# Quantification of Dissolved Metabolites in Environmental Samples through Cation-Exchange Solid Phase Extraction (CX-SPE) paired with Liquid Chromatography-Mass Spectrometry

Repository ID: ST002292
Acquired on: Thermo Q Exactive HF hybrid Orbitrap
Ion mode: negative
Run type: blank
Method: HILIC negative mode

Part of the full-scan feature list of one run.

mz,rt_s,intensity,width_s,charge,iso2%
166.014,119,8.3e6,7,1,-
230.013,119,1.7e6,6,1,-
184.991,119,1.5e6,6,1,-
243.034,119,1.2e6,6,1,-
200.986,119,1.1e6,9,1,-
183.012,119,8.5e5,7,-,-
269.013,119,3.9e5,5,-,-
175.040,119,3.9e5,10,1,-
163.040,120,7.6e5,13,1,-
101.023,120,6.7e5,5,-,-
148.991,120,5.3e5,5,-,-
175.007,120,5.0e5,6,-,-
211.007,120,4.6e5,6,-,-
135.044,121,5.5e6,6,1,-
229.018,121,4.0e5,20,-,-
165.055,122,7.5e6,5,-,-
61.987,122,2.1e6,15,-,-
93.034,122,1.4e6,4,1,-
179.071,122,3.9e5,13,-,-
269.083,122,3.6e5,8,-,-
193.050,123,5.2e5,5,-,-
79.956,123,5.1e5,7,-,-
199.007,123,2.5e8,5,1,4
115.076,123,1.4e7,5,1,-
61.995,123,6.9e6,61,-,-
457.076,123,7.1e5,4,1,-
155.988,123,6.4e5,5,-,-
183.102,123,5.9e5,7,-,-
149.024,123,4.1e5,5,-,-
410.096,123,4.1e5,7,-,-
62.996,124,5.6e6,741,1,-
137.024,124,3.7e6,5,-,-
215.002,124,2.9e6,6,1,4
220.989,124,5.3e5,6,-,-
61.001,125,7.7e5,13,-,-
237.125,125,4.3e5,376,-,-
114.935,125,4.3e5,9,-,-
165.019,125,4.1e5,5,-,-
138.019,126,1.3e8,5,1,1
108.021,126,2.9e6,5,1,-
180.033,126,1.4e6,5,-,-
132.056,126,1.1e6,26,-,-
120.056,126,7.5e5,7,-,-
121.051,126,6.5e5,5,-,-
105.045,126,5.7e5,10,-,-
148.051,126,5.3e5,5,-,-
130.040,126,5.2e5,10,-,-
139.016,126,4.9e5,5,-,-
258.045,126,4.8e5,5,-,-
159.102,126,4.5e5,5,-,-
147.067,126,3.8e5,5,-,-
61.987,127,2.4e6,12,-,-
182.013,127,6.2e5,5,-,-
215.997,127,4.8e5,5,-,-
239.002,128,1.1e6,5,1,-
171.012,128,4.9e5,6,-,-
226.011,129,4.0e5,5,-,-
157.086,130,5.6e5,13,-,-
133.065,130,4.3e5,7,-,-
114.935,130,4.1e5,8,-,-
163.040,131,2.5e6,6,1,-
235.061,131,5.2e5,7,-,-
79.956,131,5.0e5,4,-,-
429.044,131,4.5e5,5,-,-
184.991,132,1.3e8,6,1,4
135.044,132,9.2e5,5,1,-
185.991,132,6.9e5,6,-,-
121.029,133,1.1e7,7,1,-
213.023,133,3.3e6,4,1,4
173.118,133,4.9e5,7,-,-
159.045,134,3.0e6,5,1,-
149.024,134,2.5e6,5,1,-
221.046,134,2.0e6,5,1,-
83.024,134,1.6e6,7,-,-
109.040,134,1.3e6,7,-,-
91.021,134,1.0e6,5,-,-
82.040,134,8.9e5,6,-,-
167.997,134,6.5e5,5,-,-
92.024,134,6.2e5,6,-,-
218.050,134,5.8e5,6,2,-
120.056,134,5.3e5,7,-,-
68.013,134,5.0e5,6,-,-
107.043,134,4.8e5,7,-,-
169.087,134,4.2e5,5,-,-
82.029,134,3.7e5,7,-,-
256.029,135,1.7e6,5,1,-
224.015,135,1.2e6,5,2,-
65.013,135,1.1e6,6,-,-
137.076,135,1.0e6,5,-,-
143.071,135,9.4e5,6,-,-
167.087,135,8.1e5,4,-,-
220.062,135,5.6e5,6,-,-
164.071,135,5.5e5,5,-,-
219.023,135,4.3e5,4,-,-
136.070,135,4.0e5,5,-,-
101.060,135,2.0e6,4,-,-
159.102,135,1.2e6,5,-,-
147.057,135,6.5e5,4,-,-
204.018,135,6.0e5,5,-,-
150.055,135,5.2e5,4,-,-
235.026,135,4.6e5,5,-,-
145.086,135,4.5e5,4,-,-
291.092,135,3.7e5,4,-,-
196.055,136,5.8e5,6,2,-
153.981,140,7.9e5,9,-,-
169.098,140,3.9e5,87,1,-
163.062,141,4.3e5,6,-,-
61.987,143,2.2e6,9,-,-
186.113,143,3.9e5,9,1,-
238.072,144,1.1e6,9,1,-
168.030,149,6.3e6,16,1,1
61.987,149,2.0e6,7,-,-
377.143,149,3.8e5,314,-,-
61.987,154,2.1e6,9,-,-
116.928,159,3.7e5,139,-,-
185.986,160,1.2e6,26,-,-
167.997,161,6.7e5,22,1,5
145.051,163,7.1e5,8,-,-
133.051,163,4.1e5,9,-,-
136.051,163,3.9e5,9,-,-
61.987,169,1.9e6,16,-,-
65.013,172,8.9e5,10,-,-
92.024,172,5.5e5,9,-,-
228.034,174,7.6e5,33,1,7
114.935,175,3.3e6,9,1,47
337.907,175,9.2e5,9,-,-
123.901,175,6.6e5,11,-,-
339.905,175,3.7e5,13,-,-
139.965,179,6.7e7,10,1,5
93.972,179,1.2e6,10,-,-
121.954,179,1.1e6,10,-,-
140.965,179,4.8e5,10,-,-
61.996,179,3.8e5,14,-,-
79.956,180,2.2e6,10,-,-
95.951,180,1.1e6,10,-,-
153.981,184,1.5e6,12,1,5
80.964,184,7.3e5,122,-,-
61.987,186,1.9e6,11,-,-
129.060,187,4.9e6,15,1,1
96.976,187,6.0e5,112,-,-
92.024,189,5.3e5,10,-,-
120.056,190,6.3e5,5,1,4
121.051,190,4.8e5,11,1,-
145.051,190,4.7e5,14,-,-
131.036,190,4.0e5,5,-,-
119.975,193,6.3e6,9,1,4
152.035,193,1.7e6,9,1,-
196.025,194,1.6e6,9,1,-
132.056,197,7.7e5,8,-,-
114.935,198,7.5e5,13,-,-
121.051,201,4.2e5,5,-,-
133.991,203,8.4e5,11,1,-
114.935,210,6.0e5,24,-,-
228.034,211,2.7e6,17,1,4
168.030,211,1.2e6,9,1,-
61.987,216,2.0e6,30,-,-
199.007,216,9.5e5,4,-,-
184.991,216,3.7e5,4,-,-
132.056,217,8.4e5,11,-,-
96.976,217,6.8e5,29,-,-
121.051,217,5.3e5,11,-,-
200.002,218,1.4e6,12,1,4
136.991,219,5.6e6,10,1,4
106.040,220,9.9e6,11,1,1
107.035,220,1.4e6,12,1,-
109.040,220,1.3e6,11,1,-
91.029,220,1.0e6,11,-,-
65.013,220,9.6e5,7,-,-
82.040,220,8.7e5,11,-,-
92.024,220,6.8e5,8,-,-
145.051,220,6.0e5,11,1,-
163.062,220,4.0e5,11,-,-
68.013,220,4.0e5,11,-,-
79.956,220,4.0e5,61,-,-
136.051,220,4.0e5,11,-,-
133.051,220,3.9e5,12,1,-
148.051,220,3.9e5,11,-,-
122.035,220,3.6e5,8,-,-
120.056,224,5.3e5,12,1,-
130.040,225,4.8e5,12,-,-
171.067,225,4.4e5,9,-,-
173.986,226,4.4e6,5,1,4
225.982,227,1.6e6,6,1,-
227.997,229,9.4e6,6,1,4
242.013,229,4.2e5,11,-,-
61.001,230,4.3e5,39,-,-
215.002,231,5.3e5,11,1,-
61.987,232,2.2e6,19,-,-
201.023,232,5.0e5,9,1,-
202.979,234,4.0e5,12,-,-
132.056,235,8.8e5,12,-,-
145.051,235,5.9e5,13,-,-
105.045,235,4.8e5,13,-,-
163.062,235,3.9e5,8,-,-
148.051,235,3.8e5,12,-,-
169.976,238,1.2e6,12,1,4
61.987,239,2.2e6,4,-,-
114.935,239,4.8e5,22,-,-
114.019,244,1.7e6,14,-,-
115.026,245,3.0e6,15,-,-
